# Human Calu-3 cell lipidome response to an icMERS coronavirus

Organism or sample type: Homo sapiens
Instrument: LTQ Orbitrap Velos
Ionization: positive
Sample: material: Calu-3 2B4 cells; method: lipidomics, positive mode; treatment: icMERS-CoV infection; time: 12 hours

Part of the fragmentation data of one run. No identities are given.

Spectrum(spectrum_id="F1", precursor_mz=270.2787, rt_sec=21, productMz=[253.215, 252.133, 211.194, 235.252, 197.147, 95.112, 184.003, 254.280, 193.187, 228.098], rel=[100.0, 87.0, 32.1, 18.4, 13.8, 13.2, 11.0, 11.0, 10.8, 9.6])

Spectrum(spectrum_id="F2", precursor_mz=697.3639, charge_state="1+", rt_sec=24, productMz=[323.341, 680.452, 674.818, 340.138, 625.453, 679.024, 632.538, 581.562, 661.867, 654.412], rel=[100.0, 70.5, 31.7, 29.3, 20.4, 19.8, 19.2, 17.4, 16.7, 15.6])

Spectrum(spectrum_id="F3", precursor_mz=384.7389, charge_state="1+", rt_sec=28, productMz=[164.920, 304.830, 264.847, 115.157, 262.287, 96.029, 233.997], rel=[100.0, 53.9, 42.8, 31.2, 31.2, 31.0, 27.8])

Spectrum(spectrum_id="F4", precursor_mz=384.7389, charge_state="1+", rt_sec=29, productMz=[367.371, 342.848, 254.773, 109.002, 310.180, 326.947, 340.724, 359.116, 311.255, 248.181], rel=[100.0, 65.4, 30.9, 20.6, 20.4, 18.3, 15.7, 15.4, 15.3, 14.0])

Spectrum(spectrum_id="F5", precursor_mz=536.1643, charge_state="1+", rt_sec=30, productMz=[281.051, 299.062, 149.045, 415.038, 326.965, 147.066, 344.972, 221.084, 359.025, 341.012], rel=[100.0, 55.1, 47.2, 40.5, 14.7, 13.8, 10.0, 9.6, 9.5, 9.2])

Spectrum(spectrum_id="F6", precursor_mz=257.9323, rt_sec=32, productMz=[240.082, 241.083, 216.912, 223.114, 239.114, 197.999, 133.975, 216.107, 201.152, 85.075], rel=[100.0, 87.8, 55.4, 41.8, 32.8, 29.4, 27.5, 26.8, 25.0, 24.7])

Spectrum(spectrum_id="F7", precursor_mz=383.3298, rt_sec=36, productMz=[365.151, 322.880, 324.829, 247.270, 366.267, 253.087, 239.155, 326.994, 225.053, 163.122], rel=[100.0, 66.5, 57.2, 28.7, 26.8, 22.6, 19.1, 19.0, 17.8, 17.4])

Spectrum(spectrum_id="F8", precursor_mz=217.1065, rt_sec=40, productMz=[173.023, 199.112, 155.078, 176.049, 129.008, 111.040, 157.172, 159.091, 158.021, 83.086], rel=[100.0, 93.3, 59.1, 55.7, 23.2, 14.7, 13.0, 12.8, 9.1, 7.3])

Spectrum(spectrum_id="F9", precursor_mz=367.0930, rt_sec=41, productMz=[308.984, 340.034, 349.201, 306.941, 325.864, 281.792, 205.217, 308.165, 165.064, 350.232], rel=[100.0, 46.4, 28.7, 14.8, 14.2, 7.2, 7.1, 6.5, 5.8, 5.7])

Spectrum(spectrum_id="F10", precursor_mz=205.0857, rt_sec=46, productMz=[163.952, 187.239, 200.066, 163.117, 85.049, 145.165, 188.090, 146.917, 108.961, 114.953], rel=[100.0, 49.7, 36.4, 24.2, 20.0, 15.7, 15.6, 15.1, 14.8, 11.3])

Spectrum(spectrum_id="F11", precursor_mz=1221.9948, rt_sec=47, productMz=[1162.340, 1168.363, 894.101, 1186.275, 1038.958, 801.553, 362.092, 368.657], rel=[100.0, 98.7, 80.5, 38.2, 22.8, 14.4, 12.2, 11.7])

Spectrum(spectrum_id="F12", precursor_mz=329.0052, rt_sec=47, productMz=[98.984, 174.992, 176.988, 209.096, 152.839, 200.199], rel=[100.0, 21.8, 13.3, 12.9, 6.0, 5.7])

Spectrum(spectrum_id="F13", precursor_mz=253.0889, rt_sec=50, productMz=[235.185, 217.124, 197.206, 218.147, 211.012, 195.049, 193.217, 147.093, 137.131, 175.042], rel=[100.0, 36.0, 28.5, 25.6, 24.4, 20.8, 20.0, 15.2, 11.4, 10.9])

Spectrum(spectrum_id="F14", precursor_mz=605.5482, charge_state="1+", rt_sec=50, productMz=[605.557, 587.009, 265.203, 546.018, 561.336, 522.811, 587.842, 267.151, 578.989, 543.199], rel=[100.0, 21.8, 20.5, 17.3, 14.9, 13.4, 12.5, 10.3, 9.6, 9.5])

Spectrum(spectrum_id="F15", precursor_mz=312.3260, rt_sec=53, productMz=[295.138, 294.210, 271.189, 253.137, 277.285, 109.097, 302.895, 228.258, 192.195, 271.860], rel=[100.0, 91.7, 49.0, 36.1, 28.7, 23.5, 22.2, 21.3, 19.6, 19.4])

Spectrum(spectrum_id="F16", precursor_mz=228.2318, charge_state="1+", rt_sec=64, productMz=[211.141, 210.203, 193.143, 128.136, 88.046, 115.143, 186.972, 170.006, 200.126, 174.977], rel=[100.0, 52.4, 43.2, 38.4, 31.4, 24.4, 21.9, 19.1, 16.0, 12.6])

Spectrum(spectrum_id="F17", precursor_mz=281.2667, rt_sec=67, productMz=[264.224, 265.224, 263.186, 246.218, 247.244, 245.225, 104.955, 123.053, 240.001, 156.958], rel=[100.0, 60.2, 46.5, 46.3, 37.2, 12.5, 7.5, 6.9, 6.9, 5.8])

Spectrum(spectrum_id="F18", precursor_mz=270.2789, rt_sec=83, productMz=[253.298, 211.142, 184.839, 234.987, 207.140, 197.242, 205.040, 82.947, 158.151, 223.246], rel=[100.0, 39.2, 33.0, 25.5, 18.9, 18.2, 17.8, 15.0, 14.4, 14.3])

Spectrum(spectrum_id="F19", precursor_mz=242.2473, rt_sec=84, productMz=[224.170, 225.273, 197.881, 184.223, 200.898, 183.216, 216.125, 162.988, 237.119, 161.155], rel=[100.0, 94.5, 88.3, 29.4, 19.6, 16.8, 14.8, 14.3, 10.4, 8.9])

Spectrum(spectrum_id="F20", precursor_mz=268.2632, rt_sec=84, productMz=[251.208, 233.175, 250.214, 109.061, 148.986, 205.048, 151.062, 114.139, 212.132, 139.133], rel=[100.0, 88.7, 30.9, 8.8, 6.5, 6.5, 5.8, 5.7, 5.7, 4.8])

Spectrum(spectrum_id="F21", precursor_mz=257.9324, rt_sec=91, productMz=[217.008, 240.189, 216.043, 241.163, 213.976, 198.058, 143.143, 133.036, 124.074, 213.013], rel=[100.0, 83.1, 53.4, 43.6, 33.9, 31.0, 26.9, 16.9, 13.2, 12.0])

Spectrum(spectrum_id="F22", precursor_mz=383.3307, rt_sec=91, productMz=[365.354, 327.274, 163.104, 247.305, 322.977, 366.209, 340.061, 356.942, 293.220, 309.326], rel=[100.0, 25.0, 23.6, 22.0, 21.5, 18.5, 14.9, 13.6, 13.0, 12.2])

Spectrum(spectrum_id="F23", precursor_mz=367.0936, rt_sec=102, productMz=[308.986, 349.168, 340.235, 325.890, 233.180, 307.169, 337.237, 344.674, 309.710, 190.966], rel=[100.0, 45.2, 30.0, 8.9, 8.5, 7.1, 5.6, 5.5, 4.6, 4.6])

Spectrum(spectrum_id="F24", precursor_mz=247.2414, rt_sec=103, productMz=[135.073, 229.174, 177.171, 191.221, 163.153, 149.130, 95.122, 124.007, 165.129, 121.151], rel=[100.0, 79.7, 59.4, 49.2, 43.7, 42.8, 34.4, 28.8, 27.6, 22.9])

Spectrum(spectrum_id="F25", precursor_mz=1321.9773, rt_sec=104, productMz=[1206.390, 818.211, 1304.341, 1179.422], rel=[100.0, 68.0, 34.6, 25.0])

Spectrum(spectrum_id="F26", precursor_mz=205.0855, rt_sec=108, productMz=[163.959, 187.166, 146.972, 163.100, 196.069, 149.142, 134.109, 188.188, 89.070, 159.111], rel=[100.0, 41.7, 31.5, 21.4, 16.8, 12.6, 10.4, 7.9, 6.0, 2.9])

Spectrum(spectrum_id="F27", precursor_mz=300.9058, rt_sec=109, productMz=[256.974, 283.330, 243.001, 240.298, 284.127, 227.182, 277.886, 206.960, 258.185, 212.227], rel=[100.0, 68.5, 30.0, 26.8, 16.7, 15.3, 13.0, 12.5, 11.2, 10.6])

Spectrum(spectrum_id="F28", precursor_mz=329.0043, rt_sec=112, productMz=[252.999, 251.048, 311.350, 174.987, 271.226, 253.843, 176.864, 187.231, 287.942, 273.077], rel=[100.0, 45.5, 19.4, 10.4, 7.6, 7.6, 7.3, 5.9, 5.3, 4.6])

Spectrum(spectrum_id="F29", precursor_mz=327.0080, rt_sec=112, productMz=[250.957, 309.178, 267.247, 175.033, 127.014, 283.258, 285.788, 224.140, 177.141, 235.252], rel=[100.0, 12.2, 11.7, 11.5, 4.2, 3.3, 2.7, 2.6, 2.4, 2.2])

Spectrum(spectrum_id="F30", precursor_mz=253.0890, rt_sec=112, productMz=[235.251, 217.181, 174.996, 197.217, 206.969, 177.133, 183.127, 165.139, 59.027, 211.110], rel=[100.0, 24.3, 15.5, 10.6, 9.9, 9.7, 9.4, 8.5, 8.1, 8.0])
